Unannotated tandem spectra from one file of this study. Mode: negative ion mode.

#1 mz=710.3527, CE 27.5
61.988 (999)

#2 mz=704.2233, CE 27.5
59.014 (31) | 61.988 (999)

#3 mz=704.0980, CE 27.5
74.991 (359) | 79.957 (111) | 95.952 (440) | 96.960 (776) | 408.043 (999) | 409.046 (118)

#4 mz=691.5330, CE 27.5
277.217 (497) | 278.221 (50) | 413.306 (999) | 414.310 (170)

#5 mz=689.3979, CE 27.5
61.988 (999)

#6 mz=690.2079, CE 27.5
61.988 (103) | 481.148 (47) | 495.168 (105) | 496.171 (31) | 551.193 (295) | 552.196 (94) | 627.211 (999) | 628.214 (338) | 630.214 (72)

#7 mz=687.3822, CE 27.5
61.988 (999)

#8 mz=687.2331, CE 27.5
80.049 (565) | 80.054 (126) | 106.065 (179) | 136.014 (116) | 136.075 (124) | 148.038 (116) | 148.075 (167) | 151.038 (261) | 160.075 (136) | 174.054 (116)
225.103 (229) | 239.119 (130) | 243.114 (134) | 251.083 (196) | 265.098 (119) | 267.114 (561) | 273.125 (304) | 293.093 (145) | 311.104 (183) | 452.183 (450)
535.375 (119) | 567.225 (237) | 611.216 (833) | 612.219 (187) | 643.242 (202) | 655.206 (852) | 656.209 (211) | 687.233 (999)

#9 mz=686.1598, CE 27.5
61.988 (492) | 227.035 (31) | 243.030 (174) | 255.030 (109) | 271.025 (277) | 272.030 (39) | 285.041 (44) | 299.020 (269) | 300.028 (285) | 314.043 (346)
315.051 (703) | 316.055 (72) | 623.163 (999) | 624.167 (173)

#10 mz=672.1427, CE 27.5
151.004 (94) | 178.999 (47) | 243.030 (44) | 255.030 (185) | 271.025 (351) | 272.029 (45) | 300.028 (809) | 301.035 (336) | 609.148 (999) | 610.151 (209)

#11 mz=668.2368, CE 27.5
61.988 (999) | 96.960 (33)

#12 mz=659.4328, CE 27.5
59.014 (999)

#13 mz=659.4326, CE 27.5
59.014 (999)

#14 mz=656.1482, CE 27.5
59.014 (38) | 61.988 (999) | 227.035 (190) | 255.030 (362) | 256.035 (47) | 284.033 (631) | 285.038 (116) | 593.151 (692) | 594.155 (123)

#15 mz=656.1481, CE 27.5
61.988 (223) | 227.035 (199) | 229.050 (80) | 255.030 (370) | 256.035 (52) | 257.045 (47) | 284.033 (536) | 285.040 (700) | 286.044 (58) | 593.151 (999)
594.154 (190)

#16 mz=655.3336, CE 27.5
59.014 (999) | 141.017 (711) | 255.234 (31) | 339.003 (33)

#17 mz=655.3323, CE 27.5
59.014 (999) | 141.017 (688)

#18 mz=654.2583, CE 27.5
61.988 (999)

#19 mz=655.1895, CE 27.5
59.014 (67) | 71.014 (37) | 73.030 (45) | 162.032 (49) | 177.056 (34) | 181.014 (379) | 196.038 (573) | 197.041 (34) | 211.061 (999) | 212.065 (60)

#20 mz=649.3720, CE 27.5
59.013 (107) | 71.013 (88) | 115.002 (63) | 133.013 (45) | 134.036 (84) | 146.061 (58) | 193.051 (53) | 223.061 (108) | 230.155 (93) | 236.166 (141)
238.181 (180) | 256.135 (109) | 256.192 (592) | 257.195 (54) | 274.145 (410) | 276.161 (57) | 278.177 (52) | 292.156 (348) | 513.332 (128) | 517.366 (89)
531.344 (999) | 532.347 (205) | 543.344 (78) | 557.361 (80) | 621.377 (670) | 622.380 (114) | 631.362 (68) | 649.373 (472)

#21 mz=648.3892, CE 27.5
59.014 (127) | 78.959 (63) | 349.275 (999) | 350.278 (126) | 574.352 (378) | 575.356 (74)

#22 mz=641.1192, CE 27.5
59.014 (95) | 61.988 (41) | 96.960 (40) | 99.926 (140) | 106.067 (36) | 115.921 (255) | 116.929 (999) | 117.929 (55) | 597.130 (39) | 641.121 (104)

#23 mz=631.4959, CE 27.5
277.217 (999) | 278.221 (95)

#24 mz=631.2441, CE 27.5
73.030 (39) | 99.926 (105) | 116.929 (999) | 117.020 (65) | 117.929 (57)

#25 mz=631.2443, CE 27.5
73.030 (51) | 99.926 (95) | 116.929 (999) | 117.020 (106) | 117.929 (59)

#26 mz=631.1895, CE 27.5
59.014 (47) | 60.993 (151) | 88.988 (999)

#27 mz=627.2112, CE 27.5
73.029 (13) | 438.131 (15) | 451.141 (12) | 452.149 (40) | 453.152 (12) | 481.150 (93) | 482.153 (23) | 493.153 (15) | 495.167 (167) | 496.171 (46)
508.179 (23) | 509.186 (18) | 512.130 (13) | 535.161 (19) | 536.169 (33) | 540.170 (29) | 551.193 (397) | 552.196 (123) | 555.190 (15) | 572.156 (30)
586.171 (20) | 595.184 (83) | 596.185 (27) | 627.211 (999)

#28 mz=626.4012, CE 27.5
238.181 (999) | 239.185 (90) | 256.192 (75) | 477.370 (547) | 478.373 (93)

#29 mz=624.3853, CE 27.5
236.166 (365) | 238.181 (999) | 239.185 (78) | 254.176 (66) | 475.354 (422) | 476.357 (81)

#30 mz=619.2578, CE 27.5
61.988 (32) | 415.155 (32) | 416.164 (116) | 417.169 (36) | 459.182 (999) | 460.186 (177) | 473.197 (149) | 474.205 (63) | 503.170 (32) | 518.195 (414)
519.199 (94) | 532.210 (74) | 533.219 (882) | 534.222 (179) | 587.226 (62) | 619.257 (861)

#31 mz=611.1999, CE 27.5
59.014 (73) | 71.014 (36) | 73.030 (42) | 101.025 (33) | 153.020 (32) | 162.032 (71) | 177.056 (34) | 181.014 (459) | 196.038 (662) | 197.041 (37)
211.061 (999) | 212.065 (58)

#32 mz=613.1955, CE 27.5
136.077 (48) | 226.075 (153) | 239.083 (60) | 241.098 (999) | 242.101 (82) | 257.130 (84) | 258.064 (50) | 525.214 (509) | 526.217 (94) | 569.203 (86)
613.193 (50)

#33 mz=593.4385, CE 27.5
61.988 (999)

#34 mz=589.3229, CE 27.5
75.009 (999)

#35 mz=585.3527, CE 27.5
61.988 (999)

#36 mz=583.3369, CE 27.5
61.988 (999)

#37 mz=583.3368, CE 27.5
61.988 (999)

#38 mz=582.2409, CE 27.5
61.988 (999)

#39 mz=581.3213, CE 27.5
61.988 (999)

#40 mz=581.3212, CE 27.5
61.988 (999)

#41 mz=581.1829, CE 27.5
78.959 (999) | 96.970 (60) | 99.926 (128) | 115.921 (374) | 116.929 (311) | 150.980 (48) | 152.996 (272) | 171.007 (142) | 172.955 (56) | 178.885 (58)
179.892 (451) | 180.901 (276) | 181.910 (38) | 196.895 (597) | 205.908 (58) | 206.916 (36) | 235.918 (113) | 236.926 (275) | 278.938 (43) | 281.249 (66)
310.963 (80) | 473.142 (55) | 481.259 (40) | 490.144 (66) | 533.160 (43) | 545.160 (61) | 563.173 (73) | 581.183 (967)

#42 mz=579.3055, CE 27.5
61.988 (999)

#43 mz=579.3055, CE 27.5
61.988 (999)

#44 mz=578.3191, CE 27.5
61.988 (999) | 80.965 (74)

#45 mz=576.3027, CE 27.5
61.988 (999)

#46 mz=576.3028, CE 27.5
61.988 (999) | 80.965 (50)

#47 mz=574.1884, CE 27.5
61.988 (64) | 78.959 (999) | 96.970 (70) | 99.926 (84) | 115.921 (208) | 116.929 (104) | 141.960 (52) | 152.996 (233) | 179.892 (231) | 180.901 (126)
181.908 (34) | 196.895 (370) | 236.927 (40) | 277.217 (139) | 474.263 (106) | 483.149 (35) | 538.166 (77) | 556.178 (97) | 570.157 (33) | 574.188 (359)

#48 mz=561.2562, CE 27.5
61.988 (709) | 78.959 (105) | 279.233 (999) | 280.237 (114) | 364.211 (39) | 476.278 (330) | 477.283 (54) | 561.257 (278)

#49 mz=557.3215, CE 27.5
61.988 (999)

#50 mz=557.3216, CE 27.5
61.988 (999)

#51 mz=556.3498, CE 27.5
61.988 (999)

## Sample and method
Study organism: Carica papaya
Instrument: Q Exactive
Study: Reference metabolome of Carica papaya, several tissues, redundant spectra removed
